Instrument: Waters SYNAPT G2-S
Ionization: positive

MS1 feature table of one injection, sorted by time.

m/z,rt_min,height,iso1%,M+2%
803.009,9.71,1.1e3,49,-
508.333,9.71,1.1e3,-,-
159.138,9.71,1.1e3,-,-
630.406,9.71,9.3e2,-,-
621.388,9.71,8.9e2,-,-
644.401,9.71,8.7e2,-,-
878.641,9.71,8.6e2,-,-
528.700,9.71,8.6e2,-,-
608.402,9.71,8.4e2,74,-
783.476,9.71,8.1e2,78,-
797.505,9.71,8.1e2,96,-
589.371,9.71,7.4e2,-,-
203.164,9.71,6.9e2,-,-
674.431,9.71,6.3e2,-,-
191.128,9.71,5.1e2,-,-
652.427,9.71,5.1e2,-,-
592.377,9.73,3.2e3,58,-
736.974,9.73,2.7e3,94,-
740.008,9.73,2.5e3,60,-
597.889,9.73,2.1e3,68,-
614.076,9.73,1.9e3,97,-
601.386,9.73,1.8e3,-,-
600.364,9.73,1.7e3,71,-
709.482,9.73,1.4e3,63,-
597.750,9.73,1.1e3,96,-
528.330,9.73,9.1e2,-,-
577.401,9.73,8.5e2,-,-
641.777,9.73,7.6e2,134,-
515.676,9.73,7.5e2,77,-
731.493,9.73,7.4e2,-,-
604.727,9.73,5.6e2,-,-
662.434,9.73,4.2e2,-,-
599.399,9.74,2.8e3,76,-
717.994,9.74,2.8e3,86,-
731.463,9.74,2.3e3,69,-
740.509,9.74,2.0e3,-,-
739.453,9.74,1.7e3,66,-
575.873,9.74,1.5e3,-,-
605.392,9.74,1.4e3,-,-
612.761,9.74,1.3e3,-,-
606.379,9.74,1.0e3,-,-
839.554,9.74,9.1e2,-,-
606.749,9.74,7.8e2,-,-
868.074,9.74,7.3e2,148,-
619.734,9.74,6.9e2,-,-
688.468,9.74,6.2e2,-,-
556.896,9.76,2.9e3,56,-
570.365,9.76,2.9e3,54,-
584.724,9.76,2.3e3,76,-
758.989,9.76,1.7e3,76,-
698.458,9.76,1.7e3,59,-
586.379,9.76,1.5e3,89,-
583.075,9.76,1.4e3,107,-
720.474,9.76,1.2e3,87,-
687.470,9.76,1.2e3,70,-
592.076,9.76,9.6e2,152,-
615.726,9.76,9.0e2,89,-
761.967,9.76,8.7e2,-,-
865.585,9.76,8.4e2,156,-
608.362,9.76,7.7e2,-,-
590.056,9.76,7.0e2,-,-
594.061,9.76,6.3e2,-,-
697.448,9.76,4.9e2,-,-
709.451,9.78,2.8e3,72,-
717.438,9.78,2.2e3,42,-
578.352,9.78,1.6e3,45,-
665.455,9.78,1.4e3,-,-
553.862,9.78,1.3e3,-,-
677.446,9.78,1.3e3,80,-
577.732,9.78,1.1e3,-,-
575.374,9.78,9.2e2,-,-
579.052,9.78,8.0e2,111,-
590.046,9.78,7.2e2,-,-
562.688,9.78,7.0e2,-,-
507.011,9.78,6.9e2,-,-
616.401,9.78,6.0e2,-,-
714.959,9.79,3.0e3,84,-
692.947,9.79,3.0e3,81,-
570.050,9.79,2.5e3,87,-
534.883,9.79,2.4e3,51,-
824.045,9.79,1.8e3,90,-
676.448,9.79,1.4e3,66,-
654.429,9.79,1.3e3,-,-
846.058,9.79,1.2e3,-,-
559.374,9.79,1.1e3,-,-
537.359,9.79,1.1e3,-,-
571.704,9.79,1.1e3,128,-
600.401,9.79,8.7e2,-,-
577.692,9.79,6.6e2,-,-
710.481,9.79,6.5e2,-,-
683.443,9.79,6.2e2,-,-
664.760,9.79,5.8e2,-,-
834.609,9.79,5.4e2,-,-
543.396,9.81,3.0e3,61,-
687.437,9.81,3.0e3,85,-
557.027,9.81,1.6e3,96,-
548.352,9.81,1.5e3,81,-
843.582,9.81,1.4e3,94,-
568.733,9.81,1.1e3,59,-
563.057,9.81,9.5e2,-,-
564.378,9.81,8.1e2,103,-
692.466,9.81,7.8e2,-,-
133.086,9.81,6.8e2,-,-
577.027,9.81,6.7e2,-,-
592.036,9.81,5.9e2,-,-
753.465,9.81,4.5e2,-,-
651.956,9.83,3.3e3,85,-
670.932,9.83,2.8e3,79,-
673.414,9.83,1.8e3,68,-
648.100,9.83,1.7e3,86,-
542.353,9.83,1.7e3,104,-
553.724,9.83,1.6e3,97,-
643.440,9.83,1.4e3,56,-
512.870,9.83,1.2e3,65,-
662.418,9.83,1.2e3,-,-
653.423,9.83,1.1e3,-,-
661.123,9.83,1.0e3,-,-
556.338,9.83,9.9e2,-,-
521.886,9.83,9.7e2,-,-
549.700,9.83,8.9e2,-,-
547.677,9.83,8.8e2,73,-
562.351,9.83,8.8e2,-,-
667.434,9.83,7.9e2,-,-
668.429,9.83,6.9e2,-,-
531.848,9.83,6.7e2,-,-
649.096,9.83,6.0e2,-,-
697.431,9.83,5.6e2,-,-
647.116,9.83,5.4e2,-,-
802.031,9.85,3.3e3,69,-
555.374,9.85,2.9e3,80,-
663.948,9.85,2.6e3,48,-
821.568,9.85,2.2e3,101,-
523.861,9.85,2.1e3,-,-
540.700,9.85,2.1e3,93,-
648.918,9.85,2.1e3,-,-
695.425,9.85,2.0e3,78,-
548.348,9.85,1.6e3,-,-
810.020,9.85,1.4e3,116,-
631.773,9.85,1.3e3,82,-
674.412,9.85,9.9e2,-,-
646.781,9.85,9.8e2,-,-
533.373,9.85,9.6e2,69,-
535.024,9.85,9.2e2,106,-
844.076,9.85,8.8e2,-,-
832.030,9.85,8.6e2,-,-
546.025,9.85,8.5e2,98,-
813.054,9.85,8.1e2,-,-
544.338,9.85,7.9e2,-,-
679.436,9.85,6.7e2,-,-
649.751,9.85,5.4e2,87,-
670.936,9.86,2.6e3,85,-
599.404,9.86,1.3e3,-,-
791.040,9.86,1.2e3,81,-
526.337,9.86,1.2e3,67,-
539.047,9.86,1.1e3,98,-
548.047,9.86,1.0e3,82,-
812.500,9.86,9.7e2,-,-
626.097,9.86,8.8e2,-,-
644.439,9.86,6.9e2,-,-
534.327,9.86,6.7e2,-,-
561.034,9.86,6.6e2,-,-
515.347,9.86,6.0e2,-,-
718.451,9.86,5.2e2,-,-
629.943,9.88,3.3e3,81,-
643.414,9.88,2.9e3,78,-
633.423,9.88,2.3e3,64,-
651.400,9.88,2.0e3,66,-
632.421,9.88,1.9e3,52,-
526.024,9.88,1.7e3,89,-
769.029,9.88,1.6e3,74,-
618.741,9.88,1.5e3,-,-
654.435,9.88,1.3e3,88,-
521.383,9.88,1.2e3,-,-
760.513,9.88,1.1e3,45,-
617.099,9.88,1.1e3,-,-
790.488,9.88,1.0e3,68,-
687.447,9.88,1.0e3,-,-
621.428,9.88,9.1e2,-,-
626.061,9.88,8.4e2,-,-
229.141,9.88,7.0e2,-,-
518.695,9.88,6.2e2,-,-
613.075,9.88,5.7e2,-,-
649.423,9.90,2.2e3,51,-
618.748,9.90,2.0e3,85,-
611.419,9.90,1.4e3,-,-
527.676,9.90,1.4e3,66,-
768.474,9.90,1.1e3,81,-
782.499,9.90,1.1e3,70,-
596.746,9.90,1.0e3,-,-
692.453,9.90,9.3e2,-,-
620.735,9.90,8.7e2,-,-
739.499,9.90,8.3e2,-,-
617.766,9.90,8.3e2,-,-
804.507,9.90,8.3e2,-,-
646.447,9.90,8.1e2,-,-
513.335,9.90,6.2e2,-,-
698.449,9.90,6.2e2,-,-
504.327,9.90,5.9e2,-,-
685.430,9.90,5.9e2,-,-
621.400,9.91,3.0e3,59,-
747.016,9.91,2.2e3,76,-
765.995,9.91,2.1e3,93,-
602.421,9.91,1.6e3,89,-
788.006,9.91,1.5e3,91,-
746.456,9.91,1.3e3,105,-
635.408,9.91,1.2e3,-,-
738.498,9.91,1.1e3,-,-
501.847,9.91,9.6e2,-,-
511.684,9.91,6.9e2,-,-
628.081,9.91,6.9e2,-,-
690.473,9.91,5.6e2,-,-
589.398,9.93,2.9e3,81,-
607.930,9.93,2.6e3,73,-
604.072,9.93,2.3e3,85,-
760.486,9.93,1.4e3,87,-
610.406,9.93,1.3e3,73,-
629.388,9.93,1.2e3,73,-
605.726,9.93,1.2e3,-,-
744.982,9.93,1.1e3,-,-
682.121,9.93,1.0e3,74,-
611.052,9.93,1.0e3,73,-
598.398,9.93,9.5e2,61,-
697.133,9.93,8.8e2,-,-
875.583,9.93,6.8e2,-,-
594.725,9.93,6.1e2,-,-
743.980,9.95,2.6e3,75,-
725.003,9.95,2.5e3,79,-
626.908,9.95,2.4e3,68,-
738.472,9.95,2.0e3,67,-
587.746,9.95,1.3e3,96,-
599.415,9.95,1.2e3,-,-
872.600,9.95,1.1e3,89,-
591.051,9.95,1.1e3,146,-
582.071,9.95,9.4e2,-,-
716.488,9.95,9.4e2,-,-
680.803,9.95,5.2e2,-,-
854.583,9.98,2.9e3,-,-
702.990,9.98,2.6e3,80,-
599.387,9.98,2.1e3,55,-
331.224,9.98,1.8e3,-,-
576.374,9.98,1.8e3,65,-
596.377,9.98,1.7e3,-,-
898.608,9.98,1.6e3,-,-
585.918,9.98,1.6e3,95,-
607.373,9.98,1.5e3,49,-
672.462,9.98,1.4e3,-,-
831.052,9.98,1.3e3,-,-
815.515,9.98,1.2e3,-,-
695.477,9.98,1.2e3,-,-
561.699,9.98,1.1e3,126,-
750.497,9.98,9.3e2,-,-
566.379,9.98,8.6e2,-,-
582.032,9.98,8.0e2,-,-
609.732,9.98,7.5e2,-,-
645.777,9.98,6.2e2,-,-
573.739,9.98,6.2e2,-,-
711.804,9.98,5.0e2,-,-
625.916,9.98,5.0e2,-,-
743.434,9.99,3.3e3,37,-
572.417,9.99,3.0e3,64,-
721.967,9.99,2.6e3,68,-
573.402,9.99,2.5e3,-,-
787.460,9.99,2.2e3,-,-
574.723,9.99,2.2e3,110,-
419.276,9.99,2.0e3,-,-
577.372,9.99,1.7e3,52,-
705.479,9.99,1.5e3,-,-
573.071,9.99,1.5e3,141,-
604.896,9.99,1.5e3,97,-
653.105,9.99,1.4e3,88,-
706.474,9.99,1.3e3,-,-
661.455,9.99,1.3e3,-,-
617.423,9.99,1.3e3,-,-
667.446,9.99,1.3e3,-,-
567.394,9.99,1.2e3,80,-
850.586,9.99,1.2e3,119,-
588.396,9.99,1.1e3,-,-
749.502,9.99,1.0e3,-,-
853.066,9.99,9.5e2,110,-
580.379,9.99,8.5e2,-,-
665.793,9.99,7.9e2,124,-
585.360,9.99,7.7e2,-,-
713.451,9.99,7.3e2,-,-
567.360,9.99,7.1e2,-,-
569.047,9.99,6.8e2,137,-
565.374,9.99,6.6e2,-,-
757.479,9.99,6.3e2,-,-
839.041,9.99,6.2e2,108,-
820.060,9.99,5.7e2,-,-
771.511,9.99,5.7e2,-,-
673.108,9.99,5.4e2,-,-
897.588,9.99,4.5e2,-,-
463.303,10.01,2.6e3,-,-
680.976,10.01,2.5e3,81,-
502.374,10.01,2.4e3,-,-
716.460,10.01,2.3e3,66,-
699.956,10.01,2.1e3,77,-
828.576,10.01,1.8e3,102,-
705.470,10.01,1.7e3,-,-
552.352,10.01,1.7e3,-,-
563.904,10.01,1.6e3,65,-
724.445,10.01,1.4e3,99,-
669.430,10.01,1.1e3,-,-
651.120,10.01,1.0e3,99,-
694.474,10.01,1.0e3,-,-
743.987,10.01,1.0e3,-,-
580.052,10.01,9.1e2,-,-
697.469,10.01,7.0e2,-,-
747.523,10.01,6.9e2,-,-
694.447,10.03,2.6e3,56,-
560.048,10.03,2.5e3,85,-
809.039,10.03,2.3e3,78,-
714.982,10.03,2.1e3,-,-
545.371,10.03,1.8e3,89,-
702.435,10.03,1.5e3,87,-
558.396,10.03,1.3e3,87,-
553.387,10.03,1.2e3,-,-
683.458,10.03,1.2e3,95,-
555.360,10.03,1.1e3,47,-
529.374,10.03,9.9e2,-,-
817.028,10.03,9.8e2,111,-
582.881,10.03,8.6e2,78,-
692.960,10.03,8.6e2,-,-
552.722,10.03,8.1e2,-,-
745.486,10.03,7.7e2,-,-
727.981,10.03,6.9e2,-,-
729.498,10.03,6.2e2,-,-
667.422,10.03,5.2e2,-,-
806.563,10.05,2.7e3,80,-
638.096,10.05,1.5e3,100,-
831.554,10.05,1.3e3,-,-
550.906,10.05,1.3e3,-,-
638.422,10.05,1.2e3,75,-
640.421,10.05,1.2e3,-,-
672.442,10.05,1.2e3,123,-
547.024,10.05,1.2e3,101,-
625.407,10.05,1.1e3,60,-
574.370,10.05,9.8e2,-,-
722.972,10.05,9.6e2,-,-
680.466,10.05,8.8e2,-,-
536.368,10.05,8.5e2,-,-
539.696,10.05,8.3e2,-,-
768.535,10.05,8.1e2,-,-
643.753,10.05,6.2e2,90,-
562.368,10.05,5.5e2,-,-
605.388,10.05,5.3e2,-,-
629.076,10.05,4.7e2,-,-
677.941,10.06,2.2e3,85,-
661.444,10.06,2.1e3,50,-
623.757,10.06,1.6e3,85,-
541.891,10.06,1.1e3,58,-
616.093,10.06,9.1e2,75,-
693.476,10.06,8.7e2,-,-
538.045,10.06,8.6e2,84,-
778.518,10.06,7.5e2,-,-
661.943,10.06,7.3e2,-,-
563.348,10.06,7.2e2,-,-
537.673,10.06,5.0e2,-,-
658.964,10.08,2.6e3,69,-
672.433,10.08,2.2e3,66,-
552.882,10.08,2.0e3,-,-
609.409,10.08,1.1e3,-,-
798.048,10.08,1.0e3,104,-
621.770,10.08,9.3e2,115,-
680.427,10.08,8.9e2,129,-
647.422,10.08,8.4e2,-,-
543.720,10.08,7.8e2,-,-
532.350,10.08,7.4e2,92,-
601.751,10.08,6.8e2,-,-
525.021,10.08,5.7e2,-,-
647.436,10.08,5.4e2,-,-
769.493,10.08,5.4e2,-,-
787.028,10.10,3.1e3,72,-
650.417,10.10,1.9e3,40,-
636.951,10.10,1.8e3,107,-
608.745,10.10,1.8e3,-,-
550.405,10.10,1.8e3,-,-
655.930,10.10,1.8e3,70,-
656.426,10.10,1.4e3,50,-
530.696,10.10,1.3e3,-,-
531.368,10.10,1.2e3,-,-
767.493,10.10,1.1e3,63,-
811.518,10.10,1.1e3,-,-
610.733,10.10,1.1e3,-,-
776.531,10.10,9.9e2,-,-
789.504,10.10,8.8e2,68,-
674.451,10.10,7.2e2,-,-
695.445,10.10,7.0e2,-,-
639.744,10.10,6.3e2,-,-
693.120,10.10,5.5e2,-,-
798.493,10.10,5.5e2,-,-
773.003,10.11,1.6e3,94,-
607.095,10.11,1.5e3,79,-
646.465,10.11,1.4e3,-,-
658.406,10.11,1.4e3,40,-
639.427,10.11,1.3e3,45,-
776.035,10.11,1.3e3,84,-
795.015,10.11,1.3e3,91,-
614.406,10.11,1.2e3,-,-
672.457,10.11,1.2e3,-,-
